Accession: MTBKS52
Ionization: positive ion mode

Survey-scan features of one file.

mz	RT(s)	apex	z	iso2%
273.082	853	5.2e1	-	-
386.194	853	5.0e1	-	-
650.407	853	3.1e1	-	-
832.304	853	2.2e1	-	-
694.455	854	7.9e1	-	-
738.425	854	6.6e1	2	-
667.395	854	5.8e1	-	-
726.397	854	3.0e1	1	-
754.509	854	2.6e1	-	-
253.185	854	2.3e1	-	-
1094.663	855	7.9e1	-	-
385.701	855	7.2e1	-	-
765.383	855	5.8e1	-	-
465.315	855	3.8e1	-	-
141.988	855	3.2e1	-	-
737.935	855	2.2e1	-	-
767.888	855	1.8e1	-	-
552.437	855	1.8e1	-	-
1096.160	855	6.0e1	2	-
769.390	855	5.6e1	1	-
869.309	855	4.2e1	-	-
1444.917	855	3.6e1	1	-
587.341	855	2.7e1	-	-
447.303	855	2.2e1	-	-
1094.172	855	2.1e1	-	-
424.367	855	1.9e1	-	-
382.692	855	1.7e1	-	-
1145.718	855	1.7e1	-	-
764.384	856	5.2e1	-	-
750.426	856	4.1e1	-	-
425.291	856	3.2e1	-	-
269.182	856	3.1e1	-	-
817.379	856	2.1e1	-	-
1477.882	856	1.8e1	-	-
562.832	856	1.7e1	-	-
1421.903	856	1.7e1	-	-
768.383	856	6.1e1	-	-
562.341	856	3.2e1	-	-
817.393	856	2.0e1	-	-
385.694	857	6.8e1	-	-
831.296	857	3.3e1	-	-
254.088	857	2.8e1	-	-
561.829	857	2.7e1	-	-
452.408	857	2.1e1	-	-
833.307	857	2.1e1	-	-
415.243	857	1.9e1	-	-
355.285	857	6.7e1	1	-
353.274	857	6.3e1	-	-
434.258	857	2.7e1	-	-
337.151	857	2.2e1	-	-
583.414	858	7.3e1	-	-
768.398	858	5.7e1	-	-
335.154	858	4.3e1	-	-
186.981	858	2.7e1	-	-
581.404	858	7.5e1	-	-
673.428	858	7.0e1	-	-
383.255	858	6.3e1	-	-
582.398	858	4.1e1	-	-
352.327	858	3.4e1	-	-
233.156	858	2.8e1	-	-
573.398	859	6.8e1	-	-
597.398	859	4.7e1	-	-
598.406	859	3.9e1	-	-
526.427	859	2.1e1	-	-
614.401	859	1.9e1	-	-
184.985	859	6.3e1	-	-
167.108	859	3.0e1	-	-
182.960	860	2.2e1	-	-
655.407	860	2.1e1	-	-
448.268	861	5.6e1	-	-
243.887	861	5.0e1	-	-
140.994	861	4.8e1	-	-
141.983	861	4.4e1	-	-
634.626	861	1.9e1	-	-
245.885	862	2.6e1	-	-
113.015	863	3.4e1	-	-
165.995	863	1.9e1	-	-
466.419	863	2.7e1	-	-
142.993	863	2.3e1	-	-
145.952	863	2.2e1	-	-
613.216	865	1.7e1	-	-
186.978	865	3.1e1	-	-
537.191	865	2.6e1	-	-
241.882	866	1.9e1	-	-
143.961	866	5.8e1	-	-
484.270	866	2.2e1	-	-
290.615	867	3.1e1	-	-
542.190	867	2.6e1	-	-
422.391	867	2.2e1	-	-
115.964	867	2.5e1	-	-
617.432	867	2.4e1	-	-
100.011	867	1.9e1	-	-
503.219	867	1.7e1	-	-
639.130	868	3.9e1	-	-
578.188	868	2.6e1	-	-
115.967	869	2.1e1	-	-
144.981	869	1.8e1	-	-
540.192	870	7.4e1	-	-
141.983	870	4.5e1	-	-
352.329	870	3.2e1	-	-
